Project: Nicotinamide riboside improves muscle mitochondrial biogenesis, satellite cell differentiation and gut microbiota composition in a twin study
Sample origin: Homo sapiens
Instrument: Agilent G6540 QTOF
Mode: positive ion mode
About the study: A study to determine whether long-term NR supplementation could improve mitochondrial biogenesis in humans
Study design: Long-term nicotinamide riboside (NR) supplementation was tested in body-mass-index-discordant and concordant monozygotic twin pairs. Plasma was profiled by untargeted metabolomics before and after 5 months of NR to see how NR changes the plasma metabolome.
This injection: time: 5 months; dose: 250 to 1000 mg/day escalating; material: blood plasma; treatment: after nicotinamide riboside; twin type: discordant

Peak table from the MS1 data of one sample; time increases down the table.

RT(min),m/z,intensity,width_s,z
9.23,336.318,5.9e2,5,-
9.23,122.053,4.3e2,4,-
9.23,115.086,4.1e2,9,-
9.24,165.111,5.9e2,23,-
9.24,309.226,5.5e2,6,-
9.24,374.364,4.2e2,12,-
9.24,300.288,4.1e2,5,-
9.25,227.176,6.1e2,4,-
9.25,124.038,4.4e2,5,-
9.25,237.167,4.3e2,9,-
9.25,360.849,4.0e2,3,-
9.25,584.473,3.5e2,23,-
9.26,256.175,5.5e2,12,-
9.26,393.290,4.3e2,16,-
9.26,266.221,4.2e2,11,-
9.26,239.081,3.6e2,9,-
9.27,218.982,4.4e2,15,-
9.27,111.055,3.3e2,5,-
9.28,214.254,3.5e2,4,-
9.28,183.988,3.5e2,10,-
9.29,142.097,7.2e2,7,-
9.29,424.365,6.1e2,7,-
9.29,212.146,5.1e2,7,-
9.29,125.069,4.2e2,6,-
9.30,237.171,5.1e2,6,-
9.30,211.172,3.6e2,5,-
9.30,339.904,3.4e2,10,-
9.31,334.850,4.5e2,29,-
9.31,289.293,4.2e2,6,-
9.31,295.208,4.0e2,6,-
9.32,203.062,6.2e2,17,-
9.32,282.908,4.4e2,5,-
9.32,110.007,4.2e2,6,-
9.33,244.192,5.9e2,18,-
9.33,556.439,4.7e2,10,-
9.33,129.064,4.2e2,6,-
9.34,380.337,4.7e2,31,-
9.34,787.605,4.7e2,7,-
9.34,256.265,4.4e2,10,-
9.34,166.122,4.4e2,17,-
9.35,239.151,6.3e2,7,-
9.35,145.076,6.1e2,12,-
9.35,298.878,5.3e2,6,-
9.35,679.510,3.7e2,12,-
9.36,325.202,6.4e2,20,-
9.36,408.369,5.5e2,24,-
9.36,155.118,4.1e2,7,-
9.37,540.447,4.9e2,15,-
9.37,210.160,4.8e2,4,-
9.37,427.890,3.9e2,7,-
9.38,226.158,6.2e2,16,-
9.38,336.323,6.1e2,14,-
9.38,261.887,4.7e2,7,-
9.38,359.369,4.1e2,5,-
9.38,169.093,3.8e2,2,-
9.38,152.947,3.5e2,9,-
9.39,322.285,5.8e2,21,-
9.39,243.287,4.0e2,10,-
9.39,111.091,3.4e2,6,-
9.40,384.402,7.3e2,40,-
9.40,340.350,3.8e2,8,-
9.41,708.508,6.7e2,7,-
9.41,242.220,3.8e2,4,-
9.41,372.349,3.3e2,5,-
9.42,316.320,5.5e2,13,-
9.42,143.117,4.6e2,12,-
9.42,193.973,3.6e2,6,-
9.43,480.781,3.4e2,5,-
9.44,527.433,3.8e2,9,-
9.45,225.132,5.4e2,8,-
9.45,401.875,5.3e2,15,-
9.45,282.905,4.1e2,9,-
9.45,782.640,3.8e2,15,-
9.46,287.887,4.9e2,12,-
9.46,137.070,3.6e2,13,-
9.46,298.876,3.5e2,5,-
9.47,419.316,4.5e2,16,-
9.47,229.199,4.4e2,8,-
9.47,369.388,4.1e2,8,-
9.47,161.070,3.4e2,4,-
9.48,452.394,7.6e2,2,-
9.49,237.232,6.3e2,17,-
9.49,272.257,4.7e2,10,-
9.49,439.382,4.4e2,13,-
9.50,256.175,3.7e2,9,-
9.50,360.847,3.5e2,6,-
9.51,272.233,4.0e2,13,-
9.52,103.049,3.6e2,7,-
9.52,168.015,3.5e2,4,-
9.53,350.325,6.8e2,26,-
9.53,364.339,4.5e2,13,-
9.53,300.201,4.5e2,4,-
9.53,295.217,3.6e2,4,-
9.53,359.901,3.4e2,4,-
9.54,417.847,5.5e2,4,-
9.55,393.291,4.4e2,15,-
9.55,528.244,3.6e2,6,-
9.57,256.264,4.5e2,16,-
9.57,178.123,4.4e2,2,-
9.58,313.363,5.6e2,4,-
9.58,375.873,4.4e2,6,-
9.58,402.830,3.5e2,5,-
9.59,199.132,7.0e2,8,-
9.59,323.928,4.8e2,7,-
9.59,179.126,4.5e2,9,-
9.59,273.253,4.4e2,4,-
9.59,114.065,4.0e2,15,-
9.59,113.132,3.9e2,12,-
9.59,220.170,3.9e2,4,-
9.60,227.172,4.7e2,4,-
9.60,600.467,4.5e2,12,-
9.60,794.652,4.5e2,32,-
9.60,385.347,3.9e2,5,-
9.62,538.536,5.6e2,6,-
9.62,112.038,3.8e2,3,-
9.63,212.144,6.3e2,13,-
9.63,226.181,5.3e2,13,-
9.63,183.138,4.3e2,6,-
9.64,336.320,3.9e2,6,-
9.64,314.342,3.8e2,18,-
9.65,225.131,7.5e2,31,-
9.65,300.199,5.0e2,6,-
9.65,417.845,4.3e2,6,-
9.65,425.363,4.1e2,12,-
9.65,114.092,3.9e2,6,-
9.66,439.382,4.1e2,9,-
9.66,261.887,3.9e2,13,-
9.66,464.805,3.8e2,8,-
9.66,139.963,3.5e2,6,-
9.66,381.338,3.3e2,6,-
9.67,168.016,4.7e2,12,-
9.67,64.927,3.7e2,6,-
9.69,199.129,6.5e2,7,-
9.70,145.076,5.6e2,10,-
9.70,424.360,5.3e2,7,-
9.70,380.336,4.9e2,9,-
9.71,782.640,3.9e2,12,-
9.71,327.077,3.9e2,4,-
9.71,284.332,3.8e2,10,-
9.71,416.212,3.8e2,20,-
9.71,223.115,3.4e2,7,-
9.72,110.008,5.2e2,7,-
9.72,311.056,4.2e2,7,-
9.72,322.286,4.1e2,12,-
9.72,395.357,3.7e2,13,-
9.73,313.366,7.0e2,15,-
9.73,92.933,5.3e2,23,-
9.73,256.175,4.6e2,9,-
9.73,496.424,4.4e2,12,-
9.73,302.305,4.3e2,5,-
9.73,556.443,4.3e2,32,-
9.74,350.326,6.2e2,13,-
9.74,111.055,4.1e2,20,-
9.74,566.567,3.6e2,15,-
9.75,183.988,5.3e2,10,-
9.75,237.231,5.1e2,7,-
9.75,97.968,4.8e2,6,-
9.75,214.252,4.8e2,4,-
9.75,374.362,4.4e2,26,-
9.75,112.040,3.9e2,12,-
9.76,239.149,5.9e2,24,-
9.76,114.066,4.8e2,6,-
9.77,227.174,5.5e2,7,-
9.77,103.050,4.9e2,23,-
9.77,226.160,4.9e2,7,-
9.77,239.081,4.7e2,6,-
9.77,417.846,3.7e2,6,-
9.78,707.489,4.6e2,12,-
9.78,369.382,4.4e2,17,-
9.79,122.055,5.2e2,15,-
9.79,364.337,4.4e2,9,-
9.79,211.142,3.8e2,5,-
9.79,136.061,3.3e2,7,-
9.80,662.499,6.1e2,7,-
9.80,428.337,5.5e2,9,-
9.80,114.091,4.6e2,4,-
9.80,658.510,3.8e2,7,-
9.82,266.224,4.5e2,8,-
9.82,340.351,4.0e2,6,-
9.82,516.391,3.7e2,4,-
9.83,172.956,7.3e2,12,-
9.83,787.606,5.4e2,18,-
9.83,226.157,4.9e2,4,-
9.83,327.076,3.8e2,6,-
9.84,384.402,7.3e2,40,-
9.84,129.102,7.1e2,21,-
9.84,538.538,4.3e2,14,-
9.84,256.263,4.1e2,9,-
9.85,786.609,5.9e2,5,-
9.85,123.085,5.7e2,16,-
9.85,199.130,5.6e2,7,-
9.85,104.070,5.3e2,17,-
9.85,302.306,3.6e2,7,-
9.85,366.368,3.5e2,5,-
9.85,344.225,3.5e2,4,-
9.86,203.059,7.6e2,6,-
9.86,166.123,5.6e2,18,-
9.86,229.198,5.4e2,13,-
9.86,600.473,5.4e2,31,-
9.86,284.327,3.8e2,6,-
